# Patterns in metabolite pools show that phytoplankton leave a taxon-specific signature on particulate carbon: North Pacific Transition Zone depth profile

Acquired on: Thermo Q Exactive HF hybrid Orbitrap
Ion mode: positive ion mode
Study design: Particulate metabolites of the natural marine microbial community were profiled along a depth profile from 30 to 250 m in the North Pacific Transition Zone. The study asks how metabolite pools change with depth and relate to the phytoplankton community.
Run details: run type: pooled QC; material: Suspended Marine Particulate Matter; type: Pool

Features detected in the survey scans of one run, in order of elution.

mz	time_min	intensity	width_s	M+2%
194.070	10.57	3.3e4	28	-
284.048	10.57	3.3e4	13	-
157.026	10.58	6.1e4	8	-
137.107	10.58	5.6e4	38	-
227.534	10.58	5.2e4	12	-
191.128	10.58	4.3e4	32	-
168.961	10.58	3.4e4	8	-
130.050	10.58	3.3e4	8	-
241.155	10.58	3.3e4	13	-
216.085	10.58	3.2e4	20	-
162.076	10.60	1.4e5	9	-
116.107	10.60	1.1e5	16	-
396.045	10.60	4.0e4	26	-
108.081	10.65	1.2e5	8	-
129.139	10.65	6.0e4	12	-
140.118	10.65	4.4e4	29	-
198.087	10.65	3.5e4	8	-
106.087	10.66	6.3e4	9	-
189.123	10.66	5.6e4	7	-
180.038	10.66	4.0e4	18	-
507.045	10.66	3.3e4	30	-
250.129	10.66	3.3e4	11	-
164.118	10.66	3.3e4	8	-
155.118	10.68	3.1e4	8	-
344.041	10.69	2.3e5	42	-
725.050	10.69	6.2e4	41	-
164.092	10.69	4.5e4	8	-
162.043	10.69	4.4e4	11	-
394.048	10.71	1.5e5	31	-
505.048	10.71	1.3e5	32	-
166.053	10.71	1.2e5	10	-
422.547	10.71	1.1e5	27	-
524.559	10.71	1.0e5	11	-
469.560	10.71	5.4e4	20	-
496.061	10.71	4.1e4	27	-
603.566	10.71	3.0e4	16	-
470.559	10.72	1.3e5	24	-
73.035	10.72	8.7e4	38	-
230.047	10.72	8.1e4	52	-
343.042	10.72	6.1e4	23	-
169.072	10.72	4.1e4	8	-
110.072	10.74	1.6e5	11	-
183.035	10.74	8.5e4	38	-
445.554	10.74	5.0e4	35	-
286.045	10.74	4.4e4	48	-
196.067	10.74	3.8e4	39	-
146.081	10.74	3.6e4	6	-
207.135	10.76	7.1e4	7	-
686.565	10.76	4.9e4	19	-
869.579	10.76	3.8e4	14	-
160.097	10.76	3.0e4	6	-
288.182	10.77	1.2e5	7	-
738.571	10.77	1.1e5	23	-
523.562	10.77	6.4e4	19	-
84.058	10.77	4.6e4	7	-
421.050	10.77	4.6e4	10	-
346.038	10.77	4.6e4	39	-
291.038	10.77	3.8e4	35	-
443.058	10.79	2.2e5	25	-
71.038	10.79	1.8e5	33	-
823.067	10.79	1.3e5	36	-
527.555	10.79	1.0e5	10	-
581.557	10.79	1.0e5	16	-
108.058	10.79	9.2e4	6	-
475.551	10.79	7.2e4	21	-
654.072	10.79	6.4e4	41	-
191.074	10.79	5.8e4	7	-
208.119	10.79	5.6e4	9	-
173.092	10.79	5.3e4	8	-
420.051	10.79	5.2e4	29	-
185.140	10.79	4.6e4	6	-
124.006	10.79	3.8e4	12	-
235.155	10.79	3.5e4	4	-
872.576	10.80	2.0e5	22	-
708.074	10.80	2.0e5	39	-
873.574	10.80	1.9e5	26	-
611.054	10.80	1.7e5	30	-
817.077	10.80	1.5e5	40	-
88.064	10.80	1.3e5	65	-
183.160	10.80	1.2e5	5	-
871.577	10.80	1.2e5	18	-
196.181	10.80	9.9e4	4	-
717.561	10.80	9.4e4	24	-
737.571	10.80	8.9e4	13	-
877.568	10.80	8.2e4	21	-
868.082	10.80	7.8e4	24	-
309.551	10.80	6.9e4	27	-
169.028	10.80	6.9e4	15	-
254.198	10.80	6.7e4	3	-
880.064	10.80	6.1e4	18	-
227.534	10.80	5.7e4	22	-
234.041	10.80	5.7e4	48	-
157.097	10.80	4.5e4	5	-
214.166	10.80	4.2e4	5	-
124.112	10.80	4.1e4	5	-
613.052	10.80	3.7e4	26	-
279.159	10.80	3.3e4	12	-
96.081	10.80	3.0e4	7	-
126.103	10.82	2.2e5	5	-
112.087	10.82	1.8e5	7	-
